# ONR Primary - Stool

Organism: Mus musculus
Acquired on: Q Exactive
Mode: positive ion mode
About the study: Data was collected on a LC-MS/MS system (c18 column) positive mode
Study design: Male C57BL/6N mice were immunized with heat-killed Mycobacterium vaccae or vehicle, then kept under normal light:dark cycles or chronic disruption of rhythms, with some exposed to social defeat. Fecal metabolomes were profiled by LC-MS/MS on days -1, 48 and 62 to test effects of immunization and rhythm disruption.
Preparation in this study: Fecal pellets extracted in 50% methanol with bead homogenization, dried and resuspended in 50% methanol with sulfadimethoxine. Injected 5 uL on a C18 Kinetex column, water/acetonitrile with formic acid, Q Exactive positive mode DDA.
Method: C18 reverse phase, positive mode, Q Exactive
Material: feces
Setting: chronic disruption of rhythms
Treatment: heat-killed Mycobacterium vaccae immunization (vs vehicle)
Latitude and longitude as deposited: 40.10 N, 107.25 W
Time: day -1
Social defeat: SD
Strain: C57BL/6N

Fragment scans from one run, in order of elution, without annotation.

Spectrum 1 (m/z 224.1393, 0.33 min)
72.081 6
84.081 11
87.044 8
95.060 37
101.060 8
125.071 8
151.123 53
178.134 63
180.150 9
224.141 100

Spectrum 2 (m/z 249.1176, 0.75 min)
52.996 1
63.989 1
203.081 7
215.080 6
217.095 9
218.102 3
230.103 31
231.106 13
232.061 2
249.117 100

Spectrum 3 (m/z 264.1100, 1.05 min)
58.066 12
86.096 6
103.860 7
113.153 7
127.087 11
139.970 8
179.162 7
231.075 13
246.098 14
264.110 100

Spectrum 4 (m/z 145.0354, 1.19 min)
56.965 3
84.960 3
97.008 10
100.112 2
104.009 3
117.070 3
118.065 3
122.019 100

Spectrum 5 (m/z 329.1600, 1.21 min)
84.081 11
86.014 6
248.194 8
329.157 100

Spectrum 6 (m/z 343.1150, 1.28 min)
70.066 5
110.072 3
130.066 3
149.144 2
152.005 3
160.846 3
178.072 100
185.093 3
284.139 15

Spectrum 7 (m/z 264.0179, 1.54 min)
53.904 16
70.066 51
84.915 21
96.102 23
182.132 26
198.050 35
231.139 29
236.024 37
264.019 100

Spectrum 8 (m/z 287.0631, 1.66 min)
63.989 6
67.965 6
131.170 7
153.910 7
238.039 26
248.800 7
264.018 82
282.029 100
287.064 40

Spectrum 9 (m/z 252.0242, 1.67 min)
77.920 7
78.883 6
163.087 8
207.077 10
214.250 6
226.046 8
233.091 38
252.024 100

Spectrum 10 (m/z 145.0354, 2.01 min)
84.960 2
97.008 11
117.070 6
118.065 5
122.019 100

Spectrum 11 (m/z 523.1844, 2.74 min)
84.081 4
86.097 8
120.081 4
221.049 7
239.059 50
257.070 12
281.069 23
299.046 3
299.080 100
523.183 14

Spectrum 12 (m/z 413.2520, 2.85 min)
70.066 10
72.081 6
84.081 9
86.097 7
110.071 5
151.075 5
163.113 4
377.280 10
395.291 10
413.251 100
